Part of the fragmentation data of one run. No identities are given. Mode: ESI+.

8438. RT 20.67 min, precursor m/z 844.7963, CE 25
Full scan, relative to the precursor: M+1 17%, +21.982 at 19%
Moderate: 158.9641,90.9776,232.9100,620.3214,242.1194,303.2397,249.3143
Intense: 300.8963,368.8839,436.8697,504.8560

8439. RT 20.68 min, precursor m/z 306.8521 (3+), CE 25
Faint: 97.4842,90.9770,231.9617,213.1047,295.7113,408.4220,421.9051,86.1462,257.5947
Intense: 164.9201,306.8521

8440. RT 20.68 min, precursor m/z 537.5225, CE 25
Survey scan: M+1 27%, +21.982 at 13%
Moderate: 463.4368,313.3556,208.1443,225.1713,519.5059,522.1537,250.2959
Intense: 537.5212,123.0918

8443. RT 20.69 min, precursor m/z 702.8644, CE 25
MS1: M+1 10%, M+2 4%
Faint: 90.9775,362.8667,294.9400,430.8519,430.9099,226.9281,159.1815,198.9767,108.9133,92.0670
Moderate: 362.9256,158.9638
Intense: 226.9514

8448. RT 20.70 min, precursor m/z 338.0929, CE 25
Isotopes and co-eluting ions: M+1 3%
Faint: 80.5248,291.4803,174.4447,92.5944,264.2582,162.3440,110.1769,86.5610
Moderate: 97.4864,266.0366
Intense: 88.1127,97.4795

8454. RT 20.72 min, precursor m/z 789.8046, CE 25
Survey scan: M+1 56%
Faint: 225.1703,715.7170,208.1451,123.0921,268.2142,194.1293,522.5989,548.6106,295.9691,672.2781,94.9700,116.8969
Moderate: 207.1603,565.6404
Intense: 789.8035

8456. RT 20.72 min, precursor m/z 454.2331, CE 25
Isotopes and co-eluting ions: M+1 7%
Moderate: 77.0839,204.8873
Intense: 102.1285,103.1316

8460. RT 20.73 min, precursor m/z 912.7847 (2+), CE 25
Moderate: 640.8350,1442.6652,285.0856,198.8393,103.9197,173.0361,178.2408
Intense: 436.8710,97.4818,368.8814,504.8598,572.8483

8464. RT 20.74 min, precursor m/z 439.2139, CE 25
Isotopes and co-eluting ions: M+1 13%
Faint: 86.8620,142.9853
Intense: 102.1284,88.1129

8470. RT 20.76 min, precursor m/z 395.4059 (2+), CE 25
Faint: 196.7512,83.8370,112.2557
Moderate: 97.4796,387.3950,97.4862,592.7784,550.9263,774.1029,740.1344,679.0015,412.9669,94.7815
Intense: 386.8920,395.4059

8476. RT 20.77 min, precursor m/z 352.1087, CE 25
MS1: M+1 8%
Faint: 164.9198,246.0371,342.6652
Intense: 102.1283

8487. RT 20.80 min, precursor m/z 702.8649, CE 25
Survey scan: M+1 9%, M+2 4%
Faint: 175.8744
Moderate: 362.9266,362.8650,158.9642,90.9777,564.1157,430.8552
Intense: 226.9512

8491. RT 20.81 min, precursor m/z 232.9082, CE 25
Faint: 81.0708
Intense: 164.9202

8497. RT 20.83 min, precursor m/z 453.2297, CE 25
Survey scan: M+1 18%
Faint: 316.8700,266.8945,170.8790,216.2144,222.0400,168.9855,99.0810
Intense: 102.1283

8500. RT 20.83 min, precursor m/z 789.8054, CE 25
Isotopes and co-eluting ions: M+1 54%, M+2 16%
Faint: 715.7160,208.1455,572.6407,225.1717,161.0897,187.2187,376.8321,123.0926,440.2062,87.0471,162.1985
Moderate: 207.1614,565.6404
Intense: 789.8035

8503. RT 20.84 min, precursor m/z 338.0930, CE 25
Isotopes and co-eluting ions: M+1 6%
Faint: 159.6300,75.4800
Moderate: 97.4812
Intense: 88.1127

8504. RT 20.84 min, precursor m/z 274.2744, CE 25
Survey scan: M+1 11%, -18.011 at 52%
Faint: 274.1833,274.2461,274.1464
Intense: 274.2745

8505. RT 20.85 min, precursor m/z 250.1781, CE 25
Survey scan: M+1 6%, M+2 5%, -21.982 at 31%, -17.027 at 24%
Faint: 199.1283,89.9389,131.1397,94.9775,146.9967,101.0470
Moderate: 164.9303
Intense: 250.1783

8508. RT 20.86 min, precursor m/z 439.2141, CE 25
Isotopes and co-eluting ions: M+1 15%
Faint: 133.8152,169.2914,191.3524,214.8340
Moderate: 97.4804,97.4861
Intense: 102.1282,88.1128

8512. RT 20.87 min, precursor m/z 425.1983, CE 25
Intense: 220.9346,90.9776,88.1126,288.9205,263.8564,274.8054

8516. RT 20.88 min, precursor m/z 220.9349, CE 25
Moderate: 125.1363,120.0345,197.1007
Intense: 90.9773

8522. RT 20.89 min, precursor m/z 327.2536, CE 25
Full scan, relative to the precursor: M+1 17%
Intense: 327.2517,89.0604,95.0860,127.1127,133.0866,81.0707,83.0861,173.8154

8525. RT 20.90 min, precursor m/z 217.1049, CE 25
Faint: 75.1094,155.0706
Moderate: 90.9775
Intense: 217.1050,80.9486

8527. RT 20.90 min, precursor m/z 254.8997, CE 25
Faint: 254.9020
Moderate: 237.1843
Intense: 186.9121,204.9226

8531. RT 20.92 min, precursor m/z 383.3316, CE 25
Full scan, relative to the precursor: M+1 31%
Faint: 97.4851,122.7371,157.2920,91.6025,107.8326,116.7709,86.8488
Moderate: 97.4796
Intense: 383.3306

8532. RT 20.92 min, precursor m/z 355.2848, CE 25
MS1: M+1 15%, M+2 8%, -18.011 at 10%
Intense: 355.2835,229.0163,165.8884,122.9981

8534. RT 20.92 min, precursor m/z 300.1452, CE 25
Faint: 235.2958,92.9266,76.7598
Moderate: 97.4823
Intense: 300.1452

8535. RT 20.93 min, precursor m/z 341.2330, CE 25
Intense: 97.4818,95.0863,282.1464,213.2895,130.2157

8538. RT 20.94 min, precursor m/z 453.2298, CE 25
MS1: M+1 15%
Faint: 316.8703,215.0305,95.0864,126.9770,93.0714,208.1039
Intense: 102.1283

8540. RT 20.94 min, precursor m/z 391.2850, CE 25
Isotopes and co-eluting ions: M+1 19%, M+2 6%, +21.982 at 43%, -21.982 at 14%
Intense: 149.0238,97.4823,254.8982,169.7491,163.7532,80.5300

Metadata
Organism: Homo sapiens
Instrument: Thermo Q Exactive Orbitrap
This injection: blank or medium control
Extract: methanol-chloroform lipid extraction
Genotype: control shRNA (shNC)
Medium: DMEM with 10% fetal bovine serum
Material: renal cancer cells
Method: positive ion mode
Strain: RCC4
Title: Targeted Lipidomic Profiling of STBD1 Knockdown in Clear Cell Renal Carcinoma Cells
